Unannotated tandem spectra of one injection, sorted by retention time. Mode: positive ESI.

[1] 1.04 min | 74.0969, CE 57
56.0501 | 2; 57.0704 | 1; 74.0970 | 100

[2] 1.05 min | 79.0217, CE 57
61.0112 | 23; 62.0191 | 7; 62.9905 | 4; 63.9983 | 100; 79.0217 | 92

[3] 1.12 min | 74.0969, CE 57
56.0501 | 2; 57.0705 | 1; 74.0970 | 100

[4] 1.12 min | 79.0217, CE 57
61.0112 | 22; 62.0191 | 8; 62.9904 | 4; 63.9983 | 100; 79.0217 | 94

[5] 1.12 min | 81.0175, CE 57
63.0070 | 22; 64.0148 | 7; 64.9863 | 4; 65.9941 | 95; 81.0175 | 100

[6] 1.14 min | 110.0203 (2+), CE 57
59.2088 | 12; 72.2626 | 11; 72.9376 | 15; 82.0656 | 20; 87.0045 | 100
112.0098 | 11; 113.9640 | 42; 118.7661 | 12; 131.9744 | 22; 139.4505 | 11
143.0706 | 12

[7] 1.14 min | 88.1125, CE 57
51.0705 | 2; 70.0658 | 6; 85.0527 | 2; 88.1125 | 100

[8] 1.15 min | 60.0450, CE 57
54.0726 | 1; 60.0450 | 100

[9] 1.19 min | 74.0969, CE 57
56.0501 | 1; 57.0704 | 2; 74.0969 | 100

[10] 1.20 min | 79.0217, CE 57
61.0112 | 24; 62.0190 | 8; 62.9905 | 3; 63.9983 | 97; 79.0217 | 100

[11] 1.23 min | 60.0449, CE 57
60.0450 | 100; 60.0812 | 3

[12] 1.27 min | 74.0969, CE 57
56.0501 | 1; 57.0341 | 1; 57.0705 | 1; 74.0970 | 100

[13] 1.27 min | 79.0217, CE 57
61.0112 | 23; 62.0190 | 7; 62.9905 | 4; 63.9983 | 100; 79.0217 | 97

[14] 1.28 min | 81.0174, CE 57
63.0070 | 22; 64.0149 | 8; 64.9862 | 3; 65.9941 | 100; 81.0175 | 98

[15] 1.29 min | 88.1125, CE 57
60.0814 | 7; 70.0656 | 17; 71.0498 | 4; 88.1126 | 100

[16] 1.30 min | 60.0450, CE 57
60.0450 | 100; 60.0813 | 3

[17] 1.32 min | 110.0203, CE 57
67.0424 | 60; 72.9377 | 49; 82.0658 | 45; 87.0046 | 100; 96.0095 | 47

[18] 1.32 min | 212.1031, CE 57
53.0392 | 4; 70.0657 | 65; 86.0604 | 4; 94.0656 | 5; 95.0496 | 6
97.0288 | 5; 98.0605 | 8; 110.0605 | 4; 123.0682 | 4; 125.0712 | 84
134.0604 | 4; 152.0700 | 8; 153.0661 | 14; 195.0765 | 100

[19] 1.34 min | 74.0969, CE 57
56.0501 | 2; 57.0340 | 1; 57.0704 | 1; 74.0969 | 100

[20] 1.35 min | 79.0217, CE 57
61.0112 | 25; 62.0190 | 7; 62.9905 | 4; 63.9983 | 100; 79.0217 | 95

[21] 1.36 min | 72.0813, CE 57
53.0391 | 6; 55.0548 | 100; 56.0500 | 10; 57.0579 | 47; 72.0813 | 70

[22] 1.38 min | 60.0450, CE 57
60.0450 | 100; 60.0814 | 3

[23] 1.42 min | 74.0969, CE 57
56.0500 | 1; 57.0704 | 1; 58.0658 | 3; 59.0735 | 2; 74.0970 | 100

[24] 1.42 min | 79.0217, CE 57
61.0112 | 23; 62.0191 | 7; 62.9904 | 4; 63.9983 | 100; 79.0217 | 92

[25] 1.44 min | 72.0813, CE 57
53.0392 | 5; 55.0548 | 100; 56.0501 | 10; 57.0579 | 43; 72.0813 | 75

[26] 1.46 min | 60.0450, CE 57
60.0450 | 100; 60.0814 | 3

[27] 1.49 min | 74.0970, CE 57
56.0501 | 1; 57.0705 | 1; 58.0657 | 9; 59.0736 | 5; 74.0970 | 100

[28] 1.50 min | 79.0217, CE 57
61.0112 | 24; 62.0190 | 8; 62.9905 | 3; 63.9983 | 100; 79.0217 | 95

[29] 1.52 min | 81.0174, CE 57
53.0392 | 3; 63.0070 | 22; 64.0148 | 6; 64.9862 | 3; 65.9941 | 99
81.0175 | 100

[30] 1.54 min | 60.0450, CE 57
60.0450 | 100; 60.0813 | 3

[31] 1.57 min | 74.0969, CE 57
56.0501 | 1; 57.0705 | 2; 58.0658 | 1; 59.0737 | 1; 74.0970 | 100

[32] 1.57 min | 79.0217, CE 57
61.0112 | 24; 62.0191 | 7; 62.9905 | 4; 63.9983 | 100; 79.0217 | 93

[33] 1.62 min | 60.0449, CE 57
60.0450 | 100; 60.0673 | 1; 60.0814 | 2

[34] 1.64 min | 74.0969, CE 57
56.0501 | 1; 57.0704 | 5; 74.0969 | 100

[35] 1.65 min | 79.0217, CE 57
61.0112 | 23; 62.0191 | 7; 62.9905 | 4; 63.9983 | 100; 79.0217 | 93

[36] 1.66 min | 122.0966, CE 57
79.0547 | 12; 95.0495 | 7; 103.0545 | 9; 105.0702 | 100; 122.0966 | 17

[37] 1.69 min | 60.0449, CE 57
60.0450 | 100; 60.0814 | 27

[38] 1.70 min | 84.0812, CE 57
51.9117 | 3; 56.0501 | 36; 57.0534 | 3; 84.0813 | 100

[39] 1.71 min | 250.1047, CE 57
114.0665 | 100; 207.9918 | 4

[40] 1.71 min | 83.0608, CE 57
55.0547 | 1; 56.0501 | 11; 83.0608 | 100

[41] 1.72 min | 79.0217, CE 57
61.0112 | 22; 62.0190 | 7; 62.9905 | 4; 63.9983 | 100; 79.0217 | 91

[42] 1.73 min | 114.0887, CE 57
72.0448 | 19; 86.0717 | 100; 104.0822 | 18; 114.0914 | 6

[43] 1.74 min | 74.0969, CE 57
56.0500 | 1; 56.0878 | 1; 57.0705 | 9; 74.0970 | 100

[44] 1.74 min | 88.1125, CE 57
57.0452 | 5; 60.0815 | 3; 70.0657 | 7; 88.1125 | 100

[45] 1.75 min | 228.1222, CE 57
114.0665 | 100; 115.0704 | 69

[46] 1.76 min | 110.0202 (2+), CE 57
63.7185 | 12; 72.9379 | 12; 74.9321 | 13; 77.9996 | 16; 82.0657 | 12
87.0045 | 100; 87.5052 | 12; 113.9641 | 26; 116.0409 | 12; 123.7003 | 12
131.9748 | 26; 134.0460 | 12; 160.6054 | 12; 168.9282 | 11

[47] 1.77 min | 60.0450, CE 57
60.0450 | 100; 60.0643 | 17; 60.0813 | 9

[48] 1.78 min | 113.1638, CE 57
69.0451 | 98; 70.0656 | 48; 71.0788 | 39; 86.0716 | 100

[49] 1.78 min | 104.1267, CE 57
58.0657 | 21; 59.0736 | 5; 60.0814 | 100

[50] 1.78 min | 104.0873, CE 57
58.0657 | 22; 59.0735 | 5; 60.0814 | 100

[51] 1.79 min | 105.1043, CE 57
58.0657 | 15; 59.0690 | 23; 60.0813 | 69; 61.0847 | 100

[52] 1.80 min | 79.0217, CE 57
61.0112 | 23; 62.0191 | 8; 62.9905 | 4; 63.9983 | 100; 79.0217 | 96

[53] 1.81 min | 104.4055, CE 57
58.0657 | 24; 59.0735 | 5; 60.0814 | 100

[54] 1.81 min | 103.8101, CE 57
58.0657 | 22; 59.0736 | 5; 60.0814 | 100

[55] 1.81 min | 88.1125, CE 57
58.0657 | 2; 60.0816 | 2; 70.0657 | 8; 71.0609 | 16; 88.1125 | 100

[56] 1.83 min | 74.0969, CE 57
56.0501 | 3; 57.0705 | 2; 74.0969 | 100

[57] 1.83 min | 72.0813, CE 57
53.0392 | 1; 55.0548 | 15; 56.0501 | 2; 57.0579 | 7; 72.0813 | 100

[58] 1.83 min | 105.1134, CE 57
58.0657 | 3; 59.0690 | 5; 60.0813 | 14; 61.0847 | 20; 105.1107 | 100

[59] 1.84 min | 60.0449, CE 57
60.0450 | 100; 60.0643 | 25; 60.0814 | 22

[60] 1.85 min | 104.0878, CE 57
58.0657 | 21; 59.0735 | 5; 60.0814 | 100

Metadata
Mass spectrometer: Thermo Q Exactive HF hybrid Orbitrap
Preparation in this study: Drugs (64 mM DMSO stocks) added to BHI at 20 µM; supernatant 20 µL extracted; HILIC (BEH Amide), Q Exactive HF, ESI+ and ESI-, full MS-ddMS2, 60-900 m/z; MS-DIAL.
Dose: 20 µM
Run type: medium control
Material: bacterial growth medium
Medium: Brain Heart Infusion
Treatment: Clotrimazole
Project: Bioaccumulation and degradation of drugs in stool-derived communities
